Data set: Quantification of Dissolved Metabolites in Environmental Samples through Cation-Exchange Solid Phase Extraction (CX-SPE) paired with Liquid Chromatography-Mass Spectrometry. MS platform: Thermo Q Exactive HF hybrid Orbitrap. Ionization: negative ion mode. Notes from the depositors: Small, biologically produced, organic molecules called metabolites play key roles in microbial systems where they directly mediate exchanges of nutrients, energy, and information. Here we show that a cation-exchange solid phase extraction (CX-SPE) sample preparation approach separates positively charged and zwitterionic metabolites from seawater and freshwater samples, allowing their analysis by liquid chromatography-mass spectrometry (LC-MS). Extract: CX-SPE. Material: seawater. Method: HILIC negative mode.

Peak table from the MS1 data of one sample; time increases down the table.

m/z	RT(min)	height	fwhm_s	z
246.898	18.42	3.9e4	136	-
217.073	18.44	5.1e4	51	-
230.068	18.44	4.4e4	27	-
160.070	18.44	4.1e4	18	-
215.010	18.44	4.1e4	70	-
155.946	18.44	4.0e4	66	-
61.002	18.45	2.6e5	6	-
196.976	18.45	5.1e4	13	-
153.030	18.49	3.9e4	36	-
108.056	18.50	1.4e5	120	-
224.094	18.50	3.8e4	44	-
137.035	18.52	1.7e5	67	-
189.041	18.52	4.4e4	5	-
122.054	18.52	3.8e4	67	-
125.899	18.54	5.5e4	25	-
125.899	18.55	5.3e4	7	-
61.004	18.57	4.3e4	8	-
322.887	18.59	4.4e4	14	-
61.027	18.60	5.2e4	13	-
180.926	18.64	4.9e4	21	-
241.085	18.67	4.4e4	15	-
159.030	18.68	6.5e4	9	-
218.068	18.68	4.7e4	19	-
201.089	18.68	4.2e4	5	-
135.038	18.68	3.6e4	54	-
61.027	18.72	7.1e4	14	-
212.017	18.72	6.8e4	36	-
96.984	18.73	1.0e5	236	-
113.023	18.73	4.3e4	52	-
114.935	18.77	9.0e4	21	-
158.055	18.77	4.3e4	42	-
346.873	18.77	4.1e4	34	-
227.093	18.78	5.6e4	23	-
116.024	18.80	1.5e5	80	-
107.037	18.80	7.6e4	10	-
171.102	18.80	3.8e4	113	-
138.940	18.82	3.8e4	88	-
184.062	18.83	1.1e5	46	-
215.094	18.85	3.8e4	17	-
96.044	18.87	3.9e4	28	-
61.001	18.90	2.6e5	13	-
61.004	18.90	4.3e4	8	-
286.891	18.90	4.1e4	22	-
365.869	18.90	4.1e4	23	-
298.914	18.90	3.9e4	33	-
124.051	18.91	2.9e5	25	-
114.935	18.91	7.2e4	11	-
176.065	18.91	3.8e4	36	-
118.004	18.93	4.0e4	12	-
112.998	18.93	3.8e4	8	-
182.047	18.96	4.3e4	64	-
144.020	18.98	4.0e4	15	-
123.038	19.01	3.8e4	79	-
61.998	19.03	7.5e4	62	-
181.073	19.05	4.3e4	71	-
141.000	19.06	1.3e5	11	-
114.935	19.08	7.0e4	8	-
212.018	19.08	6.8e4	28	-
61.116	19.10	1.7e5	7	-
85.040	19.10	1.1e5	170	-
79.956	19.10	4.4e4	77	-
61.027	19.11	5.4e4	19	-
365.869	19.11	4.3e4	7	-
152.082	19.11	3.9e4	28	-
112.051	19.13	3.8e4	35	-
190.062	19.18	4.8e4	14	-
218.068	19.18	4.7e4	11	-
84.044	19.18	4.1e4	81	-
215.094	19.18	4.0e4	6	-
153.066	19.18	3.9e4	53	-
214.081	19.19	1.8e5	11	-
506.833	19.19	4.0e4	15	-
242.105	19.21	4.2e4	36	-
125.899	19.24	4.9e4	29	-
61.116	19.28	1.7e5	17	-
61.002	19.34	1.1e5	11	-
114.935	19.34	6.0e4	5	-
158.016	19.39	4.0e4	29	-
116.024	19.41	1.7e5	33	-
110.043	19.41	1.3e5	56	-
159.030	19.41	9.2e4	5	-
155.036	19.41	6.5e4	21	-
61.027	19.41	6.5e4	21	-
240.089	19.41	5.2e4	10	-
218.105	19.41	4.6e4	15	-
215.057	19.41	4.4e4	6	-
242.105	19.41	4.4e4	6	-
119.035	19.41	4.3e4	17	-
96.019	19.41	4.3e4	11	-
93.028	19.41	4.1e4	8	-
144.019	19.41	4.0e4	5	-
92.013	19.41	3.9e4	7	-
131.043	19.41	3.8e4	33	-
139.014	19.41	3.6e4	11	-
227.093	19.44	6.4e4	24	-
96.987	19.44	4.8e4	41	-
328.880	19.46	3.8e4	6	-
157.011	19.47	5.7e4	47	-
227.089	19.47	5.0e4	78	-
98.965	19.47	3.7e4	25	-
170.027	19.49	3.6e4	10	-
141.000	19.51	1.4e5	27	-
139.975	19.52	3.9e4	21	-
225.004	19.52	3.6e4	12	-
160.070	19.56	4.8e4	39	-
158.055	19.56	4.7e4	34	-
230.068	19.56	4.3e4	61	-
99.008	19.56	3.9e4	88	-
269.116	19.56	3.8e4	6	-
180.041	19.56	3.8e4	7	-
141.000	19.57	1.2e5	6	-
114.935	19.57	7.1e4	7	-
61.027	19.57	5.9e4	19	-
212.019	19.57	5.8e4	13	-
112.003	19.57	4.2e4	34	-
244.976	19.57	3.8e4	10	-
234.933	19.57	3.7e4	24	-
365.869	19.57	3.6e4	8	-
153.030	19.59	4.2e4	57	-
212.133	19.60	5.5e4	11	-
114.935	19.64	6.7e4	8	-
145.983	19.65	4.3e4	25	-
190.062	19.67	4.8e4	24	-
151.070	19.67	3.9e4	55	-
194.057	19.67	3.8e4	26	-
127.039	19.69	3.7e4	12	-
212.130	19.70	6.0e4	14	-
195.051	19.70	4.3e4	16	-
220.084	19.70	3.9e4	68	-
328.880	19.70	3.9e4	7	-
204.989	19.72	2.8e5	15	2
232.925	19.74	8.8e4	171	-
377.984	19.74	4.0e4	43	-
215.010	19.74	3.9e4	11	-
136.014	19.75	4.3e4	9	-
178.073	19.75	4.2e4	56	-
114.935	19.77	7.4e4	15	-
61.005	19.77	4.8e4	9	-
83.032	19.77	4.2e4	15	-
257.116	19.78	3.7e4	12	-
123.038	19.80	3.7e4	40	-
61.115	19.82	1.9e5	14	-
195.088	19.82	3.7e4	21	-
84.020	19.83	8.6e4	6	-
110.071	19.83	4.1e4	19	-
132.867	19.85	5.2e4	28	-
119.946	19.85	4.1e4	48	-
115.039	19.87	1.1e5	162	-
158.046	19.87	1.0e5	15	-
135.038	19.87	5.3e4	37	-
218.068	19.87	4.8e4	47	-
215.094	19.87	4.6e4	26	-
118.004	19.87	4.1e4	45	-
170.047	19.88	4.9e4	24	-
197.083	19.88	4.2e4	20	-
186.067	19.88	3.9e4	14	-
144.020	19.88	3.8e4	16	-
227.092	19.92	6.6e4	26	-
78.958	19.95	4.5e4	8	-
298.914	19.95	3.9e4	54	-
61.010	19.96	4.0e4	8	-
88.003	19.98	8.7e4	71	-
146.965	20.01	7.7e4	103	-
120.971	20.08	3.7e4	25	-
121.029	20.13	1.4e5	92	-
114.935	20.13	7.3e4	12	-
61.027	20.15	6.9e4	30	-
138.940	20.15	4.0e4	32	-
157.011	20.16	7.1e4	30	-
158.055	20.16	4.8e4	43	-
212.132	20.18	7.6e4	30	-
113.023	20.18	3.8e4	50	-
177.041	20.19	9.6e4	16	-
215.094	20.19	6.3e4	26	-
119.043	20.19	4.6e4	114	-
124.014	20.19	4.1e4	14	-
93.033	20.21	1.9e5	553	-
173.083	20.21	1.7e5	38	-
174.067	20.21	1.4e5	83	-
139.006	20.21	7.5e4	57	-
84.990	20.21	5.9e4	14	-
224.094	20.21	4.4e4	21	-
143.107	20.23	1.3e5	328	-
129.030	20.23	1.3e5	183	-
165.077	20.23	1.2e5	82	-
112.985	20.23	1.0e5	135	-
99.055	20.23	9.6e4	83	-
199.073	20.23	7.2e4	16	-
347.887	20.23	6.3e4	10	-
102.055	20.23	6.3e4	58	-
93.019	20.23	5.7e4	13	-
180.041	20.23	5.6e4	35	-
112.051	20.23	5.3e4	15	-
242.105	20.23	5.2e4	8	-
206.068	20.23	4.9e4	27	-
209.068	20.23	4.1e4	10	-
259.096	20.23	4.1e4	10	-
61.116	20.24	2.0e5	27	-
141.000	20.24	1.6e5	41	-
212.017	20.24	7.8e4	60	-
114.935	20.24	6.8e4	7	-
98.965	20.24	5.1e4	26	-
164.057	20.24	4.4e4	22	-
153.066	20.24	4.3e4	36	-
160.949	20.24	3.7e4	12	-
61.027	20.26	6.9e4	8	-
160.070	20.26	4.9e4	19	-
82.960	20.26	3.9e4	15	-
257.116	20.26	3.7e4	11	-
61.998	20.28	8.0e4	135	-
112.014	20.29	4.6e4	23	-
189.041	20.31	5.5e4	25	-
190.073	20.32	2.2e5	61	-
96.056	20.32	1.9e5	32	-
138.030	20.32	1.6e5	64	-
89.013	20.32	1.6e5	38	-
110.043	20.32	1.5e5	27	-
191.057	20.32	1.5e5	59	-
133.059	20.32	1.4e5	29	-
147.030	20.32	1.1e5	14	-
149.054	20.32	9.7e4	6	-
155.036	20.32	7.5e4	8	-
203.057	20.32	7.5e4	11	-
143.035	20.32	7.2e4	20	-
164.065	20.32	6.4e4	18	-
116.034	20.32	6.2e4	54	-
93.045	20.32	6.1e4	16	-
197.083	20.32	5.6e4	10	-
182.047	20.32	5.5e4	60	-
118.004	20.32	4.7e4	27	-
96.019	20.32	4.5e4	19	-
201.089	20.32	4.2e4	29	-
179.093	20.32	4.2e4	21	-
163.051	20.32	4.1e4	80	-
192.089	20.32	4.0e4	32	-
146.046	20.32	3.9e4	9	-
188.046	20.32	3.7e4	39	-
116.024	20.34	2.1e5	60	-
140.046	20.34	1.9e5	14	-
108.056	20.34	1.6e5	86	-
120.019	20.34	1.4e5	19	-
61.017	20.34	9.9e4	13	-
92.032	20.34	8.3e4	19	-
174.954	20.34	7.7e4	155	-
117.045	20.34	6.6e4	14	-
416.843	20.34	5.6e4	30	-
119.035	20.34	5.1e4	27	-
136.014	20.34	4.5e4	43	-
131.043	20.34	4.0e4	56	-
239.140	20.34	3.8e4	17	-
154.025	20.34	3.7e4	14	-
370.864	20.36	1.0e5	27	-
227.105	20.36	7.7e4	16	-
240.089	20.36	6.5e4	22	-
239.105	20.36	5.8e4	37	-
267.101	20.36	5.1e4	46	-
84.044	20.36	5.0e4	31	-
152.082	20.36	4.0e4	55	-
147.019	20.37	9.2e4	178	-
312.012	20.37	7.0e4	53	-
112.998	20.39	6.2e4	50	-
61.027	20.39	6.1e4	17	-
367.883	20.39	3.7e4	6	-
476.828	20.39	3.6e4	14	-
310.878	20.41	9.1e4	96	-
260.874	20.41	3.8e4	12	-
337.907	20.41	3.6e4	13	-
214.080	20.42	2.4e5	164	-
208.934	20.42	8.8e4	87	-
246.100	20.42	5.4e4	35	-
286.891	20.44	5.5e4	20	-
385.866	20.44	3.7e4	9	-
124.001	20.44	3.6e4	24	-
114.935	20.46	8.0e4	13	-
143.071	20.46	5.1e4	72	-
334.897	20.47	3.0e5	173	-
101.023	20.47	1.2e5	257	-
61.004	20.47	6.4e4	11	-
158.016	20.47	4.9e4	68	-
242.176	20.47	4.8e4	62	-
61.009	20.47	4.7e4	16	-
440.861	20.49	1.1e5	98	-
352.863	20.49	4.6e4	9	-
360.889	20.49	4.0e4	40	-
394.852	20.49	4.0e4	9	-
159.011	20.49	3.6e4	8	-
161.083	20.50	1.1e5	83	-
178.073	20.50	5.2e4	29	-
218.105	20.50	4.8e4	103	-
187.098	20.50	4.1e4	52	-
131.061	20.50	4.0e4	51	-
146.072	20.52	2.2e5	89	-
144.056	20.52	2.1e5	45	-
201.078	20.52	1.5e5	46	-
228.089	20.52	1.2e5	89	-
137.046	20.52	1.2e5	6	-
200.057	20.52	9.8e4	82	-
185.083	20.52	9.7e4	55	-
200.094	20.52	9.5e4	37	-
146.055	20.52	9.3e4	13	-
196.062	20.52	8.4e4	10	-
158.072	20.52	8.3e4	24	-
61.036	20.52	6.4e4	86	-
244.084	20.52	6.3e4	26	-
122.024	20.52	5.8e4	26	-
187.073	20.52	5.6e4	16	-
195.052	20.52	4.9e4	49	-
164.057	20.52	4.8e4	9	-
186.067	20.52	4.3e4	45	-
103.029	20.52	4.3e4	29	-
108.032	20.52	4.1e4	81	-
149.071	20.52	4.0e4	20	-
126.066	20.52	3.7e4	20	-
190.081	20.52	3.7e4	34	-
172.062	20.54	2.2e5	38	-
158.047	20.54	1.2e5	29	-
160.062	20.54	1.1e5	61	-
211.074	20.54	6.4e4	67	-
188.094	20.54	6.4e4	29	-
137.071	20.54	5.3e4	29	-
197.083	20.54	4.6e4	15	-
93.028	20.54	4.5e4	37	-
170.996	20.54	4.2e4	47	-
211.063	20.54	4.1e4	14	-
269.116	20.54	4.1e4	55	-
188.082	20.54	4.0e4	32	-
92.927	20.54	3.6e4	25	-
237.089	20.55	6.7e4	39	-
234.100	20.55	4.8e4	45	-
377.983	20.55	4.7e4	58	-
114.935	20.59	7.4e4	10	-
214.109	20.59	3.7e4	6	-
215.010	20.59	3.6e4	10	-
214.081	20.60	2.1e5	13	-
96.969	20.60	1.5e5	387	-
119.060	20.60	1.1e5	85	-
160.070	20.60	5.3e4	59	-
256.085	20.60	5.0e4	18	-
172.070	20.60	5.0e4	66	-
143.045	20.60	3.8e4	17	-
92.026	20.60	3.7e4	18	-
209.068	20.60	3.7e4	6	-
231.100	20.60	3.7e4	8	-
115.039	20.63	1.1e5	66	-
167.046	20.63	3.8e4	28	-
61.027	20.65	5.6e4	12	-
118.951	20.65	4.3e4	82	-
144.020	20.65	4.3e4	25	-
117.018	20.67	6.3e4	13	-
365.869	20.68	5.5e4	23	-
171.102	20.70	4.2e4	47	-
157.086	20.73	4.8e4	62	-
339.201	20.73	4.4e4	38	-
61.001	20.75	2.0e5	8	-
268.925	20.75	1.7e5	122	-
204.913	20.75	9.6e4	71	-
350.870	20.75	7.7e4	86	-
272.019	20.75	5.9e4	42	-
212.131	20.77	6.2e4	21	-
360.889	20.77	3.9e4	12	-
212.135	20.78	3.8e4	5	-
92.049	20.80	1.8e5	525	-
114.935	20.80	7.4e4	15	-
125.899	20.80	5.3e4	15	-
61.004	20.80	4.8e4	13	-
128.034	20.81	8.4e4	63	-
61.009	20.81	5.0e4	27	-
271.096	20.81	5.0e4	6	-
253.085	20.81	4.1e4	36	-
83.032	20.81	3.9e4	12	-
85.003	20.81	3.9e4	7	-
166.957	20.83	2.3e5	378	-
122.071	20.83	6.8e4	19	-
138.940	20.83	3.9e4	56	-
197.083	20.83	3.6e4	7	-
150.030	20.85	1.9e5	83	-
241.085	20.85	9.4e4	15	-
101.035	20.85	9.2e4	138	-
180.077	20.85	8.7e4	53	-
176.082	20.85	7.1e4	82	-
112.051	20.85	6.5e4	6	-
151.070	20.85	5.2e4	36	-
176.065	20.85	4.5e4	18	-
238.109	20.85	4.5e4	34	-
149.071	20.85	3.7e4	4	-
243.100	20.86	8.2e4	18	-
185.046	20.86	7.4e4	17	-
173.035	20.86	6.5e4	58	-
103.029	20.86	3.8e4	5	-
227.093	20.88	8.1e4	18	-
257.116	20.88	4.4e4	10	-
144.975	20.90	1.7e5	243	-
139.006	20.90	6.9e4	48	-
506.833	20.90	4.8e4	60	-
328.880	20.91	4.5e4	31	-
436.835	20.93	7.8e4	34	-
337.907	20.93	4.6e4	26	-
107.037	20.94	8.4e4	15	-
286.891	20.96	4.1e4	50	-
360.888	20.96	3.9e4	13	-
